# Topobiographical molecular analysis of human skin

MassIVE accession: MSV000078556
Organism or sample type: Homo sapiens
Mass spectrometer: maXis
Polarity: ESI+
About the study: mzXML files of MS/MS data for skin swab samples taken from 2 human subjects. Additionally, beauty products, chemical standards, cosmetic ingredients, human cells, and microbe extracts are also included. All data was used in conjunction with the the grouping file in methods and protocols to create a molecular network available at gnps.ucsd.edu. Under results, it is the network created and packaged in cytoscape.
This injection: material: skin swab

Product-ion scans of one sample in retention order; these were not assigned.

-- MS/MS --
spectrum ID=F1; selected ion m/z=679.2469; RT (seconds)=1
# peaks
637.5246|6
563.0098|5
559.0259|6
382.9165|5
367.1392|6
366.1380|22
365.2215|6
365.1333|100
364.1628|7
339.8938|5
338.1121|7
337.1021|85
243.0900|7
149.0569|8

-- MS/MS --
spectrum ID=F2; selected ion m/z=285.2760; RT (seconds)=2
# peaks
285.2764|100
283.1531|10
275.0838|8
271.0037|8
267.2691|8
265.1606|8
261.9749|8
249.2554|7
248.2392|8
225.1039|5
207.2112|7
201.1852|8
199.1619|6
195.0045|8
193.9786|8
181.1612|7
180.1031|7
179.0454|11
177.0082|7
163.1525|7
161.1272|8
159.1372|13
159.0996|9
153.0248|7
150.1316|9
149.1248|9
130.0873|8
117.0891|7
111.1178|8
109.1025|8
107.0872|8
105.0295|8
103.0705|7

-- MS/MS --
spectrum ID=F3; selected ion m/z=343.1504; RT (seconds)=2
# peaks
325.3473|3
323.0919|3
311.2102|3
305.1583|3
299.9331|3
291.2071|4
280.9546|5
255.0354|5
239.1675|4
173.0732|3
165.0830|4
164.0784|14
163.0750|100
145.0630|4
142.9672|3
135.0406|3
115.0522|4
106.0347|7
105.0321|38

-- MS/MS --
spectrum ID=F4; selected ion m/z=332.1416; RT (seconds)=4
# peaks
315.1221|4
293.1715|4
225.2094|3
217.0764|4
215.0862|4
176.9686|5
157.9682|4
150.0611|11
149.0588|100
149.0253|5
127.9870|4
106.0387|4
105.0330|20

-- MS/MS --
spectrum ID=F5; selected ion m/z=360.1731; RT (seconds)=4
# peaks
344.1599|3
343.1548|9
330.0693|3
291.0240|3
259.1541|4
194.9574|3
189.8474|4
164.0781|13
163.0739|100
127.0755|3
106.0332|5
105.0325|26

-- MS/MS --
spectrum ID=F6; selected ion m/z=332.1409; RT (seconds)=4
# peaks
317.1800|5
315.1160|9
315.0838|5
285.0988|5
262.0619|5
248.8348|5
248.0858|5
201.9506|4
185.9585|4
151.0685|5
150.0612|25
149.0594|100
106.0355|4
105.0332|29

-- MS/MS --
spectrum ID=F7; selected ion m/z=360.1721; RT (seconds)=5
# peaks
343.1483|6
333.0777|3
283.2521|3
232.9637|3
222.1231|4
164.0775|19
163.0741|100
106.0385|4
105.0332|36

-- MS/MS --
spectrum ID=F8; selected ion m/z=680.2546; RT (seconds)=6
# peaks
633.2047|3
577.5566|6
558.4196|4
556.0121|5
545.9368|4
435.1786|4
368.1534|4
367.1474|3
366.1382|31
365.1344|100
340.1211|4
338.1018|15
337.1016|51
335.2089|4
325.0319|3
298.3617|4
267.1230|3
163.0636|4

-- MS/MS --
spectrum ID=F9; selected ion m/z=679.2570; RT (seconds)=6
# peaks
598.1390|3
523.2847|3
512.8677|3
495.1178|3
457.4931|3
441.2969|3
378.9006|3
367.1413|6
366.1375|28
365.1346|100
363.2263|4
345.1519|3
341.2441|3
339.1175|3
338.1034|17
337.7786|3
337.1039|50
333.8366|3
285.0956|3
251.9178|3
198.0594|3
164.0732|4
149.0618|3
105.0316|3

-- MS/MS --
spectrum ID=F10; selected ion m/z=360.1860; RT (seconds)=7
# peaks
344.1468|4
343.1479|8
319.1696|4
290.9631|4
247.9575|5
197.0199|4
177.0903|4
164.0787|12
163.8542|4
163.0746|100
163.0256|4
146.1560|4
106.0367|8
105.0335|36

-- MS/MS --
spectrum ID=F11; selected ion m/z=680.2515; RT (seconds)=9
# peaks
616.2303|4
502.4706|4
493.8046|4
441.8900|4
441.0796|4
408.0794|4
367.1372|3
366.1394|30
365.1330|100
339.1011|3
338.1054|11
337.1033|45
336.7343|4
336.1873|4
289.9736|4

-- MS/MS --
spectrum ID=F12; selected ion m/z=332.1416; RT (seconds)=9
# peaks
315.1159|9
291.0478|4
277.0561|5
272.9941|4
271.2755|4
271.1642|4
215.1620|4
151.0612|3
150.0621|12
149.0589|100
144.9950|4
105.0328|17

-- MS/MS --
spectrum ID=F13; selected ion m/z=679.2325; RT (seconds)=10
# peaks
498.9785|3
398.9660|3
389.1078|4
377.1727|3
368.1424|3
367.1336|3
366.1410|17
365.2678|3
365.1340|100
345.1593|3
342.0048|3
339.1152|4
338.1442|3
338.1102|13
337.1012|37
207.8357|4

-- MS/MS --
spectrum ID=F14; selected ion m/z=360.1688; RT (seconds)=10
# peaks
344.1664|3
343.1593|6
319.1093|3
313.2023|4
198.8969|3
165.0784|5
164.0774|15
163.0749|100
144.9951|3
106.0351|5
105.0331|31

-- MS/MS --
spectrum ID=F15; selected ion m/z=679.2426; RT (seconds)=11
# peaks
592.1395|3
571.0060|3
531.0494|3
527.4042|4
498.4724|4
493.5972|3
382.9128|3
370.9474|3
367.1515|3
366.1384|35
365.1338|100
364.9980|4
362.1662|3
342.2402|3
339.1088|4
338.1075|8
337.1037|51
335.2076|3
327.1970|4
316.1295|3
280.3454|4
261.1135|3
144.0629|4
105.0364|4

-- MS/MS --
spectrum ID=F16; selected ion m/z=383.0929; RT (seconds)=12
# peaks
381.1104|100
381.0514|6
380.8916|6
376.9333|5
362.8821|7
357.8807|5
354.0023|5
345.9888|5
339.0440|6
338.2510|5
335.2402|6
331.2112|7
322.9314|6
320.3712|5
318.9174|5
313.3852|5
313.2092|5
291.0038|5
280.2188|5
277.1124|5
277.0065|5
257.9735|7
240.9635|5
239.0447|5
234.9603|9
225.0594|11
219.1199|5
210.9022|5
203.9417|6
197.0813|4
190.0228|5
181.0286|5
150.0513|5
149.0589|5
145.0166|5
105.0329|9

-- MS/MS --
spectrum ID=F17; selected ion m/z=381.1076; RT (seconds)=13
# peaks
381.1085|100
379.1414|5
379.0566|5
351.0587|4
334.1414|7
308.1010|4
298.9696|4
295.1899|5
294.0988|5
277.1377|4
276.1388|11
276.0885|4
265.0601|6
261.1227|5
261.0777|4
259.0198|4
247.0595|9
245.0999|6
236.0934|4
236.0405|8
235.0578|4
231.0799|7
215.0830|4
209.0007|6
206.9879|4
195.9717|5
180.9739|4
175.1166|4
162.0622|5
158.9215|4
148.0294|4
144.1152|5
122.9277|4
120.0070|4
112.8982|4
95.0599|5

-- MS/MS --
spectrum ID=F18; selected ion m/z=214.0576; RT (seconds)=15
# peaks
214.0575|100
208.0110|3
196.0858|4
196.0484|6
195.9780|4
195.0883|5
192.0515|4
192.0176|3
185.0148|3
183.0451|4
175.0225|4
174.0103|3
171.0760|4
167.0923|4
162.0071|3
157.0777|3
156.0784|4
156.0280|3
155.1600|3
153.0793|3
143.9948|5
127.9783|3
125.9895|7
122.0711|4
121.0397|4
110.0727|6
108.0546|3
107.0566|3
106.9929|4

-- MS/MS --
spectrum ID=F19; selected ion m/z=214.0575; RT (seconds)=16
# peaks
214.0575|100
209.0611|3
204.0239|4
199.1042|3
195.0864|5
195.0681|3
193.0022|3
178.0439|3
174.9913|4
174.0292|4
171.0625|3
169.1385|3
168.0930|3
155.0308|3
152.0696|3
152.0306|11
138.0630|3
129.0643|3
128.9869|3
124.0235|3
122.0685|2
116.0684|3
115.0841|3
111.0717|3
110.0687|8
104.1024|3
100.0730|3
97.0376|3

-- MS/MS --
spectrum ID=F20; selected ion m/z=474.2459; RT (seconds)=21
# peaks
387.0614|6
372.1507|3
362.0980|4
351.0869|4
348.0574|5
346.0045|8
345.0964|6
343.1535|8
343.0829|5
327.0747|3
320.0831|3
315.0472|6
310.1661|4
308.0828|4
288.1315|4
288.0336|3
285.0720|3
234.1031|3
233.1550|4
233.0791|3
222.1173|4
218.0148|3
207.9446|4
205.1046|4
201.0151|4
169.0611|4
164.0777|13
163.0741|45
133.1047|10
133.0542|4
132.1010|100
130.0501|9
129.1073|4
117.0763|4
108.0440|4
105.0303|7

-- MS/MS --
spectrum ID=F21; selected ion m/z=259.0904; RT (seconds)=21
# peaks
257.2465|4
243.1304|3
139.0479|2
133.1031|4
132.1010|100
131.0522|13
130.0856|3
130.0492|88
122.0805|5

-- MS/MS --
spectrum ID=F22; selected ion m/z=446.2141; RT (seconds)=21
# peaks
426.0817|3
403.1904|4
376.2273|4
357.0651|3
345.0300|3
319.1376|3
315.0592|7
309.1550|3
295.1977|4
293.0865|4
286.1405|4
269.0763|4
267.1588|4
267.0613|4
256.0431|4
251.0476|4
247.1348|4
226.0845|4
212.1369|3
187.0582|3
175.1168|4
163.0724|10
156.0722|4
154.9740|4
152.0574|3
149.0590|12
134.1043|3
133.1230|3
133.1036|13
132.1009|100
132.0676|4
122.0809|3
117.9621|3
116.0674|3
106.0495|10
105.0338|8

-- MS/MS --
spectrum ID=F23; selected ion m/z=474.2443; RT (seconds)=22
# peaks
471.2087|4
403.0666|4
387.0655|4
362.0526|5
361.0546|4
348.1687|4
346.0096|9
344.1524|5
343.1584|7
315.0380|5
303.0678|4
299.0421|4
293.1103|4
277.1090|4
267.1068|5
257.9873|4
256.9569|4
251.0381|4
215.0396|5
211.1073|4
204.0837|4
186.0040|4
167.9926|5
163.0735|45
156.9827|4
156.0798|4
155.9780|4
134.0443|5
133.1020|16
132.1010|100
130.0495|11
122.0719|4
116.0695|4
116.0396|4
106.0375|4
105.0305|15

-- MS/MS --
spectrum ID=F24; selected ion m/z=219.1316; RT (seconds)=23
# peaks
217.1484|9
217.1176|10
217.0766|3
205.0363|4
204.0667|6
203.0882|8
202.9860|4
202.0740|5
201.9817|5
201.0786|5
199.0763|5
189.0840|5
185.0785|5
182.0777|7
176.1160|17
175.0847|8
174.0660|5
173.1239|15
158.0832|5
158.0610|6
157.1048|5
157.0724|5
156.0614|5
156.0251|5
133.1035|25
133.0290|5
132.1014|100
132.0429|4
131.0538|10
130.0488|34
129.0996|11
118.0884|6
106.0508|11
100.9901|5
94.0643|7

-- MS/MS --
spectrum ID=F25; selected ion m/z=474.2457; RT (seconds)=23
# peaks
470.2014|2
450.6849|2
419.4309|2
347.0128|2
346.0060|8
343.1552|5
315.0451|2
228.1159|2
182.0792|3
164.0779|8
163.0739|42
145.0669|2
134.0454|3
133.1049|12
132.1015|100
109.0279|2
105.0319|8

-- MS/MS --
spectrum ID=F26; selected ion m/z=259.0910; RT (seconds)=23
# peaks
259.0896|4
257.2485|8
139.0472|2
133.1068|3
132.1012|100
131.0524|16
130.0493|80
121.0380|2

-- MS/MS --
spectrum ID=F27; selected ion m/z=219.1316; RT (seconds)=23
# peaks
219.1330|24
217.1568|10
217.1293|5
217.1058|5
217.0781|4
209.0297|5
205.0363|6
204.0662|4
203.0751|9
201.1192|5
201.0822|13
200.1268|5
200.0874|5
186.0616|5
177.1221|5
176.1149|13
175.0822|14
173.1308|11
171.0711|6
165.0065|5
163.0713|5
158.0605|5
157.0749|4
140.0512|6
133.1040|19
132.1008|100
131.0551|5
130.0495|24
129.9785|5
128.0995|4
122.0807|4
109.0590|6
106.0406|4
104.0539|5
95.0609|6

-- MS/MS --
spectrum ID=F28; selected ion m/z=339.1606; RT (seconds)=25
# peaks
339.1613|7
337.1035|100
324.1187|6
323.1638|6
322.1347|11
321.1765|6
316.0623|6
309.0922|7
297.0378|7
277.1324|6
234.0607|6
228.1010|6
211.1084|5
210.1523|7
210.0987|9
209.1490|10
208.0711|7
208.0422|7
205.0990|8
194.9325|7
192.0592|6
188.9638|6
182.0819|13
176.0938|8
161.0895|6
157.9858|8
148.0635|8
139.0555|7
136.0741|8
132.0992|23
130.0476|5
115.0843|7
110.0662|9
105.0337|7

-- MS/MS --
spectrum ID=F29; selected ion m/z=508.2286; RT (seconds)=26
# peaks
506.4629|9
472.1736|8
399.0732|7
388.1318|7
381.1097|6
377.3217|7
374.1824|8
360.1599|8
349.1302|7
345.9021|8
345.1667|7
293.1069|11
270.1013|6
241.0253|7
235.1233|8
190.0503|7
189.1277|6
180.0526|7
176.9660|7
173.0577|8
166.0860|100
163.0750|13
158.9066|7
149.0578|15
146.9744|10
139.0507|9
136.0731|6
132.1014|8
131.0534|8
129.9740|8
122.0759|7
121.0797|9
120.0798|72
114.9968|6
104.0539|8
103.0511|23

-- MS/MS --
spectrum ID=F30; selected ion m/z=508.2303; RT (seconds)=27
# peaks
504.8711|6
412.0570|5
377.3283|7
375.1366|5
344.1478|5
337.1076|4
327.2184|5
315.0556|5
304.0029|5
283.1149|4
275.0839|4
269.1121|6
268.9620|4
267.0905|4
264.0870|5
235.1232|5
211.0755|6
197.1286|4
176.0968|5
167.0884|12
166.9608|7
166.0854|100
164.0716|5
163.0758|18
149.0598|4
132.0994|5
131.0510|5
122.0851|4
121.0814|14
120.0795|76
119.0485|5
112.1008|5
107.0479|9
105.0332|11
103.0524|6
93.0720|5

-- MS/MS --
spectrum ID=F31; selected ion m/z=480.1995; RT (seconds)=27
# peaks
478.2148|9
387.0631|5
351.0123|5
345.9981|5
337.1017|4
334.0399|6
333.2011|5
317.1234|5
317.0950|6
303.0331|5
292.1477|6
269.0957|5
257.0237|5
222.0520|5
182.0812|5
168.0885|6
167.0852|12
166.0859|100
165.0532|5
157.0151|5
149.0615|18
139.0537|4
136.0753|6
132.1019|6
131.0452|9
121.0848|15
121.0396|10
120.0804|96
104.0721|5
103.0524|5

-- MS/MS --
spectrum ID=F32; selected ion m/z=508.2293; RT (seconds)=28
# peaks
408.0593|4
378.0843|4
371.1924|4
369.1039|4
359.2359|4
349.0410|4
346.1349|5
342.0635|5
341.0934|4
338.0965|4
337.1001|6
325.0821|4
302.0105|6
298.1351|4
276.9866|4
268.1085|4
267.1469|4
261.1097|4
251.0759|6
238.0896|4
231.0862|4
195.1240|5
167.0873|15
166.0847|100
166.0552|4
164.0807|6
163.0736|14
160.0842|5
149.0564|9
132.0516|5
121.0863|7
120.9848|4
120.0801|55
107.0496|5
105.0321|7
103.0538|10

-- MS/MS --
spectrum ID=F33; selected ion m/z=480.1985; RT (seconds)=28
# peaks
478.2323|5
465.2007|4
458.7269|4
390.1476|4
366.1154|4
362.1244|4
337.1298|4
323.0278|4
317.1411|4
317.0951|5
316.1557|4
305.1375|5
296.1337|4
293.0830|4
281.1514|5
278.9289|4
251.0948|4
249.1046|4
236.9927|4
235.1141|5
212.1427|4
205.0590|4
185.0866|4
183.0097|4
182.0793|5
175.1089|4
167.0886|6
166.0850|100
161.8448|4
154.9987|4
139.0485|10
131.0467|8
121.0395|11
120.0802|54
107.0481|4
103.0524|4

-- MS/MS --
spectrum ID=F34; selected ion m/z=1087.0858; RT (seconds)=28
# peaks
984.1412|8
962.1121|8
923.9979|14
923.0164|23
922.0114|100
884.9676|8
839.8398|8
784.7091|8
677.9723|6
676.0345|8
637.6299|8
628.0786|8
565.9736|6
315.0841|9
167.0867|8
166.0868|23
120.0833|8

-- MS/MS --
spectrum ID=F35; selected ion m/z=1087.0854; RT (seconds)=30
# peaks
932.6553|5
924.0048|13
923.0223|19
922.4526|5
922.0110|100
918.8753|5
861.2533|6
848.1697|5
837.2903|5
790.9937|5
677.9587|6
294.1429|6
245.1139|6
166.0836|16
122.0764|8
121.0812|6
120.0816|13

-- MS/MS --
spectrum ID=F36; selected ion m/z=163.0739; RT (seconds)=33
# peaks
163.0745|11
149.0579|6
120.0803|100
105.0329|4
103.0539|15
93.0694|2

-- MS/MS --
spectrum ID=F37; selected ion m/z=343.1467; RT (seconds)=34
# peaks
341.1981|4
341.1134|5
336.1402|3
327.3446|3
324.6631|4
324.1586|3
309.8477|4
302.0281|3
296.0724|4
254.9899|4
252.9635|3
236.1030|4
206.0825|3
206.0540|4
193.0745|3
185.1354|3
181.0464|3
173.0944|3
171.0445|5
167.0857|4
166.0838|6
164.0777|19
163.1069|4
163.0745|100
153.0619|3
142.0512|4
141.1617|4
131.0666|4
129.0622|3
120.0801|8
110.0684|4
106.0373|7
105.0327|41

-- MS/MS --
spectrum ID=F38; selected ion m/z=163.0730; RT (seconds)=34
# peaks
163.0751|14
149.0606|9
131.0491|2
120.0803|100
105.0339|7
103.0537|13
102.0480|2
93.0697|4
91.0528|2

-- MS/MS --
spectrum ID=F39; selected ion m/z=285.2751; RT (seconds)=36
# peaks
285.2787|100
283.1486|11
278.8163|9
267.1654|6
261.0750|7
248.2488|7
247.2432|6
247.0005|6
242.0729|7
241.1242|7
240.0603|8
233.2067|6
229.2084|7
226.1205|8
223.1998|7
217.0677|6
215.1942|6
209.1160|8
191.1776|6
188.9884|6
181.0517|10
173.0054|7
168.1434|7
167.0868|6
166.0835|6
155.0310|6
154.9963|7
153.1320|6
147.0251|6
139.1024|6
139.0508|6
121.0986|10
120.0763|8
113.0607|10
100.0752|8
97.1004|8

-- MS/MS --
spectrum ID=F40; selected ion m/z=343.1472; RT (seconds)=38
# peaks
341.1765|3
317.0954|2
277.1093|3
271.0760|2
258.9944|2
216.9712|2
213.1558|3
173.0970|2
166.0843|3
165.0833|3
164.0774|14
163.0753|100
131.0439|2
127.0778|2
122.0847|2
121.0812|2
106.0348|3
105.0327|17
91.0520|2
